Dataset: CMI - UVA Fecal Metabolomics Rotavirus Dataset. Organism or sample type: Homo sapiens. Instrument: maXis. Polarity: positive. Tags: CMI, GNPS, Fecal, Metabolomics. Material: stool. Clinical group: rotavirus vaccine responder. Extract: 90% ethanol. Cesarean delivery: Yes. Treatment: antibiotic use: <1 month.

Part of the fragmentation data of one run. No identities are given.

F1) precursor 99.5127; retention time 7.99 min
76.931 / 419; 79.000 / 503; 88.004 / 5712; 89.002 / 2719; 90.000 / 455;
93.004 / 503; 97.010 / 9999; 98.008 / 2335

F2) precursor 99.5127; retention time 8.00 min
79.000 / 2549; 82.067 / 442; 83.996 / 1246; 87.007 / 431; 88.004 / 5961;
89.004 / 1036; 90.922 / 256; 92.948 / 908; 97.010 / 9999; 98.007 / 3899

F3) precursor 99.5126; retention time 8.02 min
76.934 / 264; 79.000 / 687; 79.996 / 348; 88.005 / 4423; 89.002 / 612;
96.922 / 222; 96.978 / 338; 97.010 / 9999; 98.008 / 3347

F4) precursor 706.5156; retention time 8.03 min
87.046 / 1758; 99.080 / 1538; 108.086 / 4702; 115.077 / 3933; 117.091 / 2461;
137.107 / 3449; 175.130 / 5209; 184.074 / 9999; 233.174 / 2329; 367.272 / 1538

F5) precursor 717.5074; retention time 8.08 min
81.031 / 6445; 99.080 / 4780; 117.091 / 9999; 175.137 / 5263; 186.127 / 5966;
206.141 / 4079; 331.220 / 5000; 389.249 / 7719; 447.297 / 5000; 505.331 / 6489

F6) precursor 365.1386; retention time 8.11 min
114.980 / 523; 137.062 / 539; 145.090 / 570; 180.995 / 570; 212.969 / 539;
305.215 / 713; 320.880 / 444; 322.074 / 555; 328.138 / 507; 365.137 / 9999

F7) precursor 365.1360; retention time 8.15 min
95.077 / 937; 128.968 / 729; 133.971 / 859; 163.079 / 964; 175.129 / 312;
183.123 / 677; 233.089 / 391; 243.105 / 1354; 365.134 / 9999

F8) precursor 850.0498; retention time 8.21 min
228.909 / 1678; 232.926 / 1042; 246.921 / 1555; 248.918 / 1272; 431.967 / 1007;
655.963 / 1183; 675.984 / 1872; 808.004 / 9999; 809.003 / 3674; 850.059 / 1378

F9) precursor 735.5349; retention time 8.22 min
87.047 / 2047; 108.086 / 9999; 117.091 / 6943; 137.109 / 5234; 167.097 / 2124;
175.140 / 1994; 233.175 / 3108; 262.191 / 1969; 265.257 / 1994; 572.524 / 2280

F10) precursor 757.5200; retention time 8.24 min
99.087 / 428; 107.090 / 363; 157.121 / 372; 160.981 / 381; 200.854 / 353;
271.155 / 622; 284.823 / 372; 603.404 / 493; 621.440 / 493; 757.515 / 9999

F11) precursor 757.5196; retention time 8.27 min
87.044 / 301; 147.046 / 258; 267.847 / 264; 284.137 / 269; 447.291 / 316;
505.327 / 327; 549.414 / 243; 656.928 / 232; 661.461 / 343; 757.519 / 9999

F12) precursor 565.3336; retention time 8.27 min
282.280 / 8222; 283.280 / 1357; 299.304 / 4321; 300.306 / 1160; 309.327 / 3383;
310.312 / 7631; 327.338 / 6220; 406.362 / 1260; 519.333 / 1284; 565.337 / 9999

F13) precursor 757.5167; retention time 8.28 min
117.093 / 499; 157.108 / 359; 175.140 / 405; 184.076 / 298; 186.124 / 441;
215.156 / 405; 387.227 / 221; 505.337 / 217; 563.388 / 327; 757.517 / 9999

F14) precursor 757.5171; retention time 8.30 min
101.096 / 298; 156.999 / 180; 186.126 / 366; 244.168 / 280; 389.252 / 212;
390.255 / 266; 505.342 / 194; 599.582 / 190; 734.488 / 244; 757.519 / 9999

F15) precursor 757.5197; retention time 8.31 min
117.094 / 471; 154.088 / 260; 177.136 / 276; 184.071 / 406; 244.166 / 346;
389.246 / 552; 505.340 / 508; 621.414 / 319; 680.498 / 292; 757.517 / 9999

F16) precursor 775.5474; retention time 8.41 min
81.031 / 2890; 117.092 / 7426; 157.104 / 2695; 175.132 / 2873; 186.125 / 9999;
389.256 / 4025; 505.339 / 3332; 621.418 / 3032; 694.003 / 2837; 737.494 / 2995

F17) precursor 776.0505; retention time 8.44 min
81.031 / 6874; 99.081 / 4985; 101.096 / 5278; 117.093 / 8510; 157.104 / 4807;
186.125 / 9999; 389.251 / 6860; 447.290 / 6152; 505.332 / 7255; 563.381 / 5620

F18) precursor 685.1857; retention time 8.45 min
91.058 / 4814; 225.042 / 8149; 285.007 / 5756; 299.061 / 4780; 300.064 / 4411;
355.071 / 9999; 359.033 / 5219; 371.103 / 9193; 429.093 / 5556; 430.090 / 3872

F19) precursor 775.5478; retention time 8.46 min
81.031 / 6069; 99.080 / 4343; 117.091 / 9999; 157.106 / 6396; 175.134 / 4055;
186.124 / 6005; 389.256 / 5805; 447.296 / 6645; 505.337 / 5429; 563.381 / 4831

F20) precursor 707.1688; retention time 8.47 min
184.081 / 930; 223.065 / 767; 225.045 / 1166; 299.064 / 1472; 300.065 / 1329;
301.065 / 859; 365.134 / 787; 372.104 / 787; 431.084 / 1369; 707.168 / 9999

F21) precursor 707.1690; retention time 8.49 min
91.055 / 792; 184.075 / 1835; 196.788 / 809; 207.035 / 863; 225.047 / 2265;
226.048 / 828; 355.078 / 1511; 622.017 / 1043; 705.456 / 1061; 707.171 / 9999

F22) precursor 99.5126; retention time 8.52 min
78.999 / 2005; 84.947 / 660; 88.005 / 3908; 89.001 / 279; 92.938 / 305;
97.010 / 9999; 97.065 / 1117; 98.009 / 3376

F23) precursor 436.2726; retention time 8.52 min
152.994 / 3447; 170.995 / 4538; 189.008 / 4948; 241.078 / 3105; 283.124 / 3139;
395.249 / 9999; 396.254 / 3652; 397.247 / 5117; 413.260 / 5869; 434.302 / 4299

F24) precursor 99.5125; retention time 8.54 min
79.000 / 371; 88.003 / 5063; 88.056 / 152; 88.114 / 247; 89.001 / 1332;
97.010 / 9999; 98.007 / 1084

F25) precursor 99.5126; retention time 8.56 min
79.000 / 1009; 80.939 / 723; 88.004 / 6791; 89.003 / 709; 97.010 / 9999;
97.954 / 368; 98.006 / 1979

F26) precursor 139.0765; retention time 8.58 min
95.091 / 734; 97.008 / 1215; 97.068 / 684; 116.964 / 1924; 121.101 / 835;
123.070 / 1570; 132.966 / 633; 139.078 / 9999

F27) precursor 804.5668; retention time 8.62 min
117.092 / 9999; 157.117 / 4404; 175.134 / 4155; 215.145 / 4211; 389.254 / 4321;
447.309 / 3296; 505.338 / 5292; 563.402 / 3156; 564.383 / 3657; 621.432 / 4238

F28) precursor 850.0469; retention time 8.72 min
225.045 / 471; 245.937 / 579; 247.936 / 563; 262.252 / 471; 283.269 / 494;
675.983 / 571; 807.999 / 9999; 809.001 / 1543; 810.014 / 695; 850.043 / 1188

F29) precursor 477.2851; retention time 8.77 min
121.013 / 751; 135.009 / 986; 169.159 / 868; 181.079 / 892; 284.227 / 798;
310.105 / 845; 396.169 / 1103; 403.381 / 986; 421.227 / 1103; 477.284 / 9999

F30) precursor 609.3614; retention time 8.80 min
108.084 / 624; 155.035 / 698; 157.089 / 600; 190.904 / 649; 241.899 / 600;
250.260 / 624; 268.980 / 600; 557.502 / 685; 607.308 / 612; 609.362 / 9999

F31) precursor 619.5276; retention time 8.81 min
145.100 / 469; 190.903 / 556; 227.928 / 644; 243.944 / 606; 245.937 / 956;
247.940 / 494; 373.967 / 612; 393.969 / 625; 540.015 / 550; 619.526 / 9999

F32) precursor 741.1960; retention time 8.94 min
149.045 / 2595; 167.056 / 1711; 225.045 / 1472; 239.097 / 2146; 299.063 / 9999;
415.037 / 1750; 429.095 / 2099; 503.114 / 1542; 562.521 / 1433; 724.579 / 1417

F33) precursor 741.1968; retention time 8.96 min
167.056 / 2632; 225.045 / 2512; 239.094 / 2759; 299.063 / 9999; 300.060 / 2021;
355.072 / 2010; 359.031 / 4221; 415.038 / 2759; 429.091 / 2370; 503.109 / 2409

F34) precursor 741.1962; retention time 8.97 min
149.045 / 3078; 167.056 / 2685; 225.043 / 2282; 239.096 / 2286; 281.054 / 2220;
299.064 / 9999; 300.064 / 3215; 355.072 / 2151; 359.031 / 3008; 429.088 / 2571

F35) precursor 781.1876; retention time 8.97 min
207.033 / 1114; 225.041 / 1207; 266.998 / 1583; 355.069 / 2027; 356.074 / 1172;
371.104 / 1723; 372.102 / 926; 693.984 / 2614; 736.038 / 1196; 781.192 / 9999

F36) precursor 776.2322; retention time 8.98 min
225.043 / 8359; 267.000 / 5200; 285.015 / 5449; 297.082 / 4240; 299.064 / 8637;
355.073 / 5634; 357.078 / 5078; 371.104 / 9999; 372.108 / 4148; 694.000 / 5356

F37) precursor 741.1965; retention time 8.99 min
149.045 / 3015; 167.057 / 2497; 225.042 / 1993; 239.097 / 2351; 281.051 / 1878;
299.064 / 9999; 300.067 / 1697; 359.032 / 3235; 429.092 / 2990; 503.112 / 1857

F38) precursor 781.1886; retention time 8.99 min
108.085 / 1703; 223.067 / 1743; 285.012 / 1821; 299.067 / 1664; 300.058 / 1703;
355.067 / 2257; 357.067 / 1842; 372.100 / 2654; 693.986 / 3525; 781.184 / 9999

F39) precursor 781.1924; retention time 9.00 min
123.040 / 2756; 225.043 / 6401; 287.006 / 3037; 299.066 / 4533; 356.072 / 4953;
360.039 / 2617; 694.001 / 5185; 695.015 / 3225; 736.029 / 2663; 781.185 / 9999

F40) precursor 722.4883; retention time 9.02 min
327.077 / 4887; 383.143 / 3525; 439.206 / 4614; 440.207 / 2676; 495.266 / 8910;
607.388 / 5336; 608.397 / 2468; 663.458 / 9999; 664.458 / 5034; 685.438 / 2932

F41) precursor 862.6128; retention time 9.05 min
99.080 / 9579; 175.133 / 5849; 186.125 / 9999; 389.254 / 8354; 447.297 / 6933;
505.340 / 9023; 563.376 / 8188; 679.466 / 7880; 737.509 / 6850; 796.547 / 6655

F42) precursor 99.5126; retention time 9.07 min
79.995 / 638; 88.005 / 9115; 97.011 / 9999; 98.006 / 2251

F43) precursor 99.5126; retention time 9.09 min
78.999 / 1680; 88.004 / 3784; 89.005 / 1028; 97.009 / 9999; 98.006 / 1904

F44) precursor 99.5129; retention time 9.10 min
76.932 / 601; 79.003 / 1203; 83.997 / 639; 88.005 / 6259; 93.059 / 658;
97.011 / 9999; 98.006 / 977

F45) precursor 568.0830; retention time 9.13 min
108.086 / 7289; 117.092 / 8168; 175.135 / 2502; 264.272 / 9999; 265.270 / 2873;
282.281 / 2259; 310.312 / 2259; 548.540 / 4274; 565.335 / 9896; 566.340 / 3464

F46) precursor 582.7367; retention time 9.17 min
108.085 / 4123; 117.093 / 7997; 157.105 / 9999; 190.903 / 4531; 233.173 / 4980;
389.254 / 5224; 400.262 / 3469; 438.284 / 3305; 447.292 / 4938; 467.310 / 3549

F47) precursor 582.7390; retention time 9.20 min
81.031 / 9906; 101.095 / 4045; 117.091 / 9999; 186.124 / 5952; 190.905 / 4882;
244.172 / 3813; 331.211 / 3906; 389.258 / 4372; 438.318 / 3767; 505.332 / 4929

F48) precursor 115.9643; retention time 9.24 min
97.066 / 915; 103.084 / 1091; 104.939 / 528; 110.959 / 1302; 115.966 / 9999

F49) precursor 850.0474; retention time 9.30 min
227.927 / 695; 245.935 / 1182; 247.936 / 603; 248.917 / 614; 317.945 / 517;
319.936 / 752; 543.960 / 660; 675.977 / 1297; 808.002 / 9999; 809.004 / 1733

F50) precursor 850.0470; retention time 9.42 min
223.064 / 1587; 227.929 / 2710; 228.910 / 1575; 245.936 / 1665; 299.060 / 1457;
355.073 / 4155; 445.126 / 1600; 675.983 / 3381; 808.006 / 9999; 808.999 / 2619

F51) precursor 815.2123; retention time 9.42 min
149.046 / 4240; 167.056 / 2452; 225.043 / 5532; 239.095 / 6078; 285.009 / 2605;
299.065 / 7548; 355.072 / 9999; 356.072 / 4087; 359.034 / 4355; 813.642 / 4047

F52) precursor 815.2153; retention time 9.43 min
149.046 / 2783; 221.085 / 2113; 225.045 / 3103; 239.097 / 4255; 281.054 / 2254;
285.010 / 2046; 299.065 / 4738; 344.983 / 2068; 355.072 / 9999; 359.031 / 1920

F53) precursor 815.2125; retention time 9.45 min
149.044 / 2605; 167.058 / 2486; 225.045 / 3425; 239.094 / 5610; 266.999 / 2824;
285.012 / 3059; 299.063 / 8568; 355.072 / 9999; 356.069 / 4453; 357.071 / 3662

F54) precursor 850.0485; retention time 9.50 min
185.952 / 654; 227.927 / 1749; 228.913 / 1789; 245.940 / 1922; 319.940 / 752;
563.962 / 718; 675.987 / 938; 808.001 / 9999; 809.009 / 2380; 810.019 / 810

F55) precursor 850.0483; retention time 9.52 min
95.085 / 778; 167.937 / 660; 228.913 / 1728; 245.941 / 660; 247.932 / 653;
283.263 / 613; 675.984 / 857; 808.006 / 9999; 808.999 / 1940; 850.046 / 712

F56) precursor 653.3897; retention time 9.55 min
109.064 / 672; 115.075 / 778; 125.101 / 1050; 209.081 / 819; 225.044 / 599;
315.149 / 704; 337.073 / 704; 337.108 / 2217; 375.175 / 599; 653.385 / 9999

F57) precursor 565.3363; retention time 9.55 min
101.067 / 498; 122.110 / 461; 124.064 / 380; 254.283 / 489; 282.279 / 1566;
299.306 / 778; 310.313 / 443; 327.335 / 407; 423.167 / 389; 565.336 / 9999

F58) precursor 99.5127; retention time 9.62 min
78.997 / 775; 79.998 / 1218; 84.996 / 3947; 88.005 / 7821; 97.011 / 9999;
98.009 / 6122

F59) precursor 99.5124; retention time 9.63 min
84.994 / 697; 88.004 / 3833; 97.008 / 9999; 98.008 / 1099

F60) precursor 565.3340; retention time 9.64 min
224.055 / 420; 227.088 / 571; 247.066 / 428; 281.293 / 445; 284.294 / 478;
299.311 / 588; 310.315 / 1385; 327.336 / 1083; 492.421 / 428; 565.334 / 9999

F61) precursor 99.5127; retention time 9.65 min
78.994 / 1319; 83.083 / 968; 88.005 / 3755; 89.004 / 2258; 97.010 / 9999

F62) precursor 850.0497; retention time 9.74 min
212.918 / 1603; 227.931 / 2495; 245.937 / 2292; 282.280 / 2394; 666.635 / 1501;
684.648 / 4848; 685.640 / 1420; 808.004 / 9999; 809.022 / 1521; 850.049 / 2373

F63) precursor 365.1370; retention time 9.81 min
81.073 / 764; 85.067 / 1125; 150.991 / 743; 181.085 / 701; 199.097 / 828;
237.118 / 1210; 305.206 / 764; 363.161 / 701; 363.230 / 955; 365.141 / 9999

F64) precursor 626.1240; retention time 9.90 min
87.044 / 4184; 99.081 / 2317; 108.086 / 8427; 115.075 / 2135; 117.093 / 9999;
118.097 / 1418; 157.124 / 1334; 175.133 / 2373; 233.177 / 2373; 623.041 / 2429
